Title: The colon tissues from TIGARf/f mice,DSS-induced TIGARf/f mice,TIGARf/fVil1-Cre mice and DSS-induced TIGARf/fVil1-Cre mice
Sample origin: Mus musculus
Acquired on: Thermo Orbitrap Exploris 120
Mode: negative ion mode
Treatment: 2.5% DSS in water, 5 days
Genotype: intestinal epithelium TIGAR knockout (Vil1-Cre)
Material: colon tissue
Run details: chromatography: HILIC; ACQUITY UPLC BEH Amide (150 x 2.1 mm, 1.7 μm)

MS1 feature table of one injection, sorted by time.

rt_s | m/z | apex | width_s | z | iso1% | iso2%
322 | 116.9725 | 2.2e5 | 4 | - | - | -
322 | 222.0983 | 8.2e5 | 2 | 1 | 8 | -
322 | 119.9470 | 2.1e5 | 1 | - | - | -
322 | 232.9754 | 1.5e5 | 26 | - | - | -
322 | 234.9758 | 9.6e5 | 32 | - | - | -
323 | 118.9926 | 2.4e5 | 41 | - | - | -
323 | 218.9583 | 1.8e5 | 28 | - | - | -
324 | 88.0403 | 2.7e5 | 1 | - | - | -
324 | 300.1065 | 2.0e5 | 2 | 1 | 15 | -
324 | 88.0404 | 4.7e5 | 1 | - | - | -
324 | 119.0170 | 3.0e5 | 3 | - | - | -
324 | 303.0810 | 1.8e5 | 2 | - | - | -
325 | 83.0251 | 2.4e5 | 3 | - | - | -
325 | 75.0087 | 2.4e5 | 1 | - | - | -
325 | 116.9725 | 2.1e5 | 1 | - | - | -
325 | 119.9470 | 2.0e5 | 4 | - | - | -
325 | 236.9711 | 3.7e5 | 29 | - | - | -
325 | 113.0244 | 2.4e5 | 1 | - | - | -
325 | 302.0552 | 8.0e5 | 2 | 1 | 9 | 5
326 | 75.0087 | 2.0e5 | 1 | - | - | -
326 | 87.0200 | 2.8e5 | 3 | - | - | -
327 | 257.0434 | 7.3e5 | 4 | 1 | 9 | 34
327 | 165.0339 | 6.7e5 | 2 | 1 | 5 | 5
327 | 284.0624 | 5.9e5 | 4 | 1 | 11 | -
327 | 83.0251 | 2.4e5 | 7 | - | - | -
327 | 221.0667 | 8.4e5 | 4 | 1 | 9 | -
327 | 113.0245 | 4.7e5 | 3 | 1 | 7 | -
327 | 203.0561 | 2.0e5 | 4 | 1 | 11 | -
327 | 103.0401 | 4.9e5 | 3 | - | - | -
327 | 186.0020 | 2.4e5 | 5 | - | - | -
327 | 112.9856 | 1.1e6 | 3 | - | - | -
328 | 119.0170 | 3.0e5 | 3 | - | - | -
328 | 162.9399 | 3.6e5 | 15 | - | - | -
328 | 183.0275 | 3.3e5 | 5 | 1 | 9 | -
328 | 116.9725 | 2.0e5 | 5 | - | - | -
328 | 119.9470 | 1.6e5 | 8 | - | - | -
328 | 143.9915 | 5.7e5 | 16 | - | - | -
328 | 531.3511 | 2.6e5 | 3 | 1 | 26 | -
329 | 184.0727 | 2.1e5 | 2 | - | - | -
329 | 157.0619 | 1.7e5 | 2 | - | - | -
329 | 87.0200 | 3.6e5 | 2 | - | - | -
329 | 154.0371 | 3.1e5 | 4 | - | - | -
330 | 112.9858 | 9.9e5 | 2 | - | - | -
330 | 119.0170 | 2.8e5 | 2 | - | - | -
330 | 160.0615 | 2.8e5 | 2 | - | - | -
330 | 129.0306 | 2.6e5 | 4 | - | - | -
330 | 126.0197 | 4.4e5 | 1 | - | - | -
330 | 214.0080 | 2.1e5 | 3 | - | - | -
330 | 86.0247 | 2.0e5 | 4 | - | - | -
330 | 82.0298 | 2.5e5 | 1 | - | - | -
331 | 144.0302 | 4.0e5 | 5 | 1 | 5 | -
331 | 229.0078 | 2.4e5 | 3 | - | - | -
331 | 119.0171 | 2.5e5 | 2 | - | - | -
332 | 116.9725 | 1.7e5 | 4 | - | - | -
333 | 181.0479 | 1.2e6 | 2 | 1 | 5 | -
333 | 138.0422 | 6.5e5 | 2 | 1 | 7 | -
333 | 251.0707 | 2.5e5 | 2 | 1 | 10 | -
333 | 139.0262 | 2.1e5 | 2 | - | - | -
333 | 253.0595 | 2.3e5 | 2 | - | - | -
334 | 154.9474 | 1.8e5 | 25 | - | - | -
334 | 112.9857 | 9.0e5 | 2 | - | - | -
334 | 392.0806 | 4.3e5 | 2 | 1 | 13 | -
334 | 410.0938 | 2.6e5 | 2 | 1 | 15 | -
334 | 172.9579 | 1.8e5 | 26 | - | - | -
334 | 83.0251 | 2.4e5 | 2 | - | - | -
334 | 757.5194 | 2.2e5 | 1 | 1 | 44 | -
334 | 130.0510 | 2.1e5 | 2 | - | - | -
335 | 75.0088 | 7.8e5 | 2 | - | - | -
335 | 154.0510 | 6.1e5 | 1 | - | - | -
335 | 244.0827 | 4.5e5 | 1 | - | - | -
335 | 82.0298 | 3.3e5 | 2 | - | - | -
335 | 204.0779 | 3.2e5 | 18 | - | - | -
335 | 498.3548 | 2.3e5 | 1 | 1 | 27 | -
335 | 116.0354 | 2.1e5 | 2 | - | - | -
335 | 216.0878 | 2.1e5 | 1 | - | - | -
335 | 234.0983 | 2.0e5 | 1 | - | - | -
335 | 235.9736 | 1.3e6 | 2 | 1 | 6 | -
335 | 221.0307 | 8.0e5 | 1 | - | - | -
335 | 119.0170 | 6.0e5 | 1 | - | - | -
335 | 223.0201 | 4.5e5 | 30 | - | - | -
335 | 126.0561 | 2.7e5 | 1 | - | - | -
335 | 754.5445 | 2.5e5 | 1 | 1 | 59 | -
335 | 263.0972 | 2.5e5 | 1 | - | - | -
335 | 119.0350 | 2.0e5 | 2 | - | - | -
335 | 128.0354 | 1.7e5 | 3 | - | - | -
335 | 402.9996 | 1.7e5 | 26 | - | - | -
335 | 233.0867 | 1.7e5 | 1 | - | - | -
335 | 179.0561 | 1.6e5 | 2 | - | - | -
335 | 320.9971 | 7.8e5 | 2 | 1 | 7 | -
335 | 418.9737 | 5.3e5 | 2 | 1 | 13 | 18
335 | 516.9509 | 3.1e5 | 2 | - | - | -
335 | 495.3799 | 2.6e5 | 1 | 1 | 37 | -
335 | 467.3488 | 1.9e5 | 2 | - | - | -
336 | 159.9654 | 6.1e5 | 7 | - | - | -
336 | 314.9801 | 3.2e5 | 6 | - | - | -
336 | 152.9958 | 3.2e5 | 2 | - | - | -
336 | 412.9567 | 2.8e5 | 5 | - | - | -
337 | 882.7648 | 4.4e5 | 4 | - | - | -
337 | 355.9187 | 3.7e5 | 5 | - | - | -
337 | 510.9340 | 3.5e5 | 5 | - | - | -
337 | 884.7630 | 2.6e5 | 4 | - | - | -
337 | 433.9059 | 2.0e5 | 3 | - | - | -
337 | 634.8990 | 1.7e5 | 4 | - | - | -
337 | 97.9777 | 1.6e5 | 3 | - | - | -
337 | 356.9398 | 1.0e6 | 3 | - | - | -
337 | 632.8607 | 5.5e5 | 2 | - | - | -
337 | 588.8342 | 3.9e5 | 4 | - | - | -
337 | 328.9006 | 3.6e5 | 4 | - | - | -
337 | 132.9464 | 3.0e5 | 5 | - | - | -
337 | 93.6485 | 2.6e5 | 2 | - | - | -
337 | 990.7952 | 1.9e5 | 2 | 1 | 71 | -
337 | 187.0015 | 1.8e5 | 4 | - | - | -
337 | 354.9310 | 1.6e5 | 3 | - | - | -
337 | 624.8288 | 1.5e5 | 3 | - | - | -
337 | 142.9753 | 1.4e6 | 3 | - | - | -
337 | 748.8501 | 1.3e6 | 3 | 1 | 22 | 13
337 | 846.8269 | 1.3e6 | 2 | 1 | 22 | 15
337 | 552.8956 | 1.2e6 | 3 | 1 | 12 | -
337 | 454.9174 | 1.2e6 | 3 | 1 | 17 | -
337 | 338.9285 | 1.2e6 | 3 | - | - | -
337 | 71.8756 | 1.0e6 | 3 | - | - | -
337 | 436.9060 | 8.5e5 | 3 | - | - | -
337 | 826.8562 | 8.1e5 | 4 | 1 | 25 | 49
337 | 944.8037 | 6.6e5 | 2 | 1 | 17 | -
337 | 82.7621 | 5.6e5 | 2 | - | - | -
337 | 534.8835 | 5.2e5 | 3 | - | - | -
337 | 784.7878 | 5.1e5 | 4 | - | - | -
337 | 506.8883 | 5.0e5 | 4 | - | - | -
337 | 924.8328 | 4.8e5 | 4 | 1 | 22 | 46
337 | 408.9107 | 4.0e5 | 4 | - | - | -
337 | 72.0976 | 4.0e5 | 3 | - | - | -
337 | 240.9524 | 3.4e5 | 3 | - | - | -
337 | 533.9281 | 3.3e5 | 5 | - | - | -
337 | 980.7421 | 3.1e5 | 4 | - | - | -
337 | 634.8588 | 3.0e5 | 2 | - | - | -
337 | 786.7865 | 2.9e5 | 4 | - | - | -
337 | 82.9840 | 2.9e5 | 2 | - | - | -
337 | 622.8314 | 2.7e5 | 2 | - | - | -
337 | 426.8771 | 2.5e5 | 4 | - | - | -
337 | 551.8733 | 2.3e5 | 4 | - | - | -
337 | 732.8355 | 2.3e5 | 3 | - | - | -
337 | 828.8123 | 2.0e5 | 2 | - | - | -
337 | 649.8493 | 1.8e5 | 4 | - | - | -
337 | 258.9640 | 1.7e5 | 3 | - | - | -
337 | 606.8625 | 1.5e5 | 4 | - | - | -
338 | 436.9454 | 8.0e5 | 5 | - | - | -
338 | 203.0871 | 6.3e5 | 3 | - | - | -
338 | 686.8106 | 5.7e5 | 4 | - | - | -
338 | 139.9756 | 4.9e5 | 3 | - | - | -
338 | 435.9509 | 3.9e5 | 5 | - | - | -
338 | 310.9343 | 3.7e5 | 4 | - | - | -
338 | 688.8097 | 3.5e5 | 4 | - | - | -
338 | 982.7397 | 3.0e5 | 3 | - | - | -
338 | 335.9297 | 2.8e5 | 3 | - | - | -
338 | 730.8365 | 2.8e5 | 3 | - | - | -
338 | 438.9043 | 2.7e5 | 3 | - | - | -
338 | 340.9270 | 2.6e5 | 3 | - | - | -
338 | 453.8964 | 2.5e5 | 5 | - | - | -
338 | 536.8819 | 2.3e5 | 3 | - | - | -
338 | 1022.8096 | 2.0e5 | 3 | - | - | -
338 | 608.9109 | 2.0e5 | 4 | - | - | -
338 | 452.8997 | 1.9e5 | 3 | - | - | -
338 | 143.9705 | 1.7e5 | 3 | - | - | -
338 | 590.8323 | 2.0e5 | 4 | - | - | -
338 | 508.8857 | 1.9e5 | 4 | - | - | -
338 | 524.8546 | 1.7e5 | 3 | - | - | -
338 | 120.0316 | 4.3e5 | 23 | - | - | -
338 | 604.8655 | 2.4e5 | 4 | - | - | -
339 | 93.0207 | 2.6e5 | 20 | - | - | -
339 | 633.9042 | 1.7e5 | 4 | - | - | -
339 | 534.9228 | 6.4e5 | 5 | - | - | -
339 | 810.8821 | 1.6e5 | 2 | - | - | -
339 | 134.0472 | 4.6e5 | 1 | - | - | -
340 | 516.9509 | 4.8e5 | 3 | - | - | -
340 | 614.9277 | 4.5e5 | 3 | 1 | 25 | 31
340 | 87.0088 | 4.4e5 | 1 | - | - | -
340 | 712.9050 | 2.7e5 | 2 | 1 | 19 | 44
340 | 670.8367 | 1.6e5 | 3 | - | - | -
340 | 320.9971 | 1.3e6 | 3 | 1 | 9 | 7
340 | 418.9736 | 8.9e5 | 3 | 1 | 10 | 14
340 | 500.9769 | 1.5e5 | 6 | - | - | -
340 | 223.0201 | 7.6e5 | 7 | - | - | -
340 | 113.0244 | 3.3e5 | 1 | - | - | -
340 | 249.1496 | 1.8e5 | 7 | 1 | 18 | -
341 | 85.0294 | 2.3e5 | 1 | - | - | -
341 | 467.3487 | 2.2e5 | 3 | 1 | 42 | -
341 | 127.0013 | 1.8e5 | 7 | - | - | -
341 | 495.3802 | 3.4e5 | 3 | 1 | 29 | -
341 | 328.0453 | 2.3e5 | 2 | - | - | -
341 | 202.0722 | 1.9e5 | 5 | - | - | -
341 | 170.0459 | 1.6e5 | 5 | - | - | -
341 | 260.0776 | 5.5e5 | 5 | 1 | 10 | -
341 | 140.0354 | 3.3e5 | 5 | 1 | 8 | -
341 | 117.0750 | 2.4e5 | 1 | - | - | -
341 | 163.0612 | 1.7e5 | 2 | - | - | -
342 | 409.3108 | 1.2e6 | 7 | 1 | 31 | 6
342 | 129.0194 | 2.8e5 | 5 | - | - | -
342 | 214.0487 | 2.4e5 | 3 | - | - | -
342 | 87.0088 | 1.1e6 | 3 | - | - | -
342 | 198.0747 | 1.1e6 | 3 | 1 | 8 | -
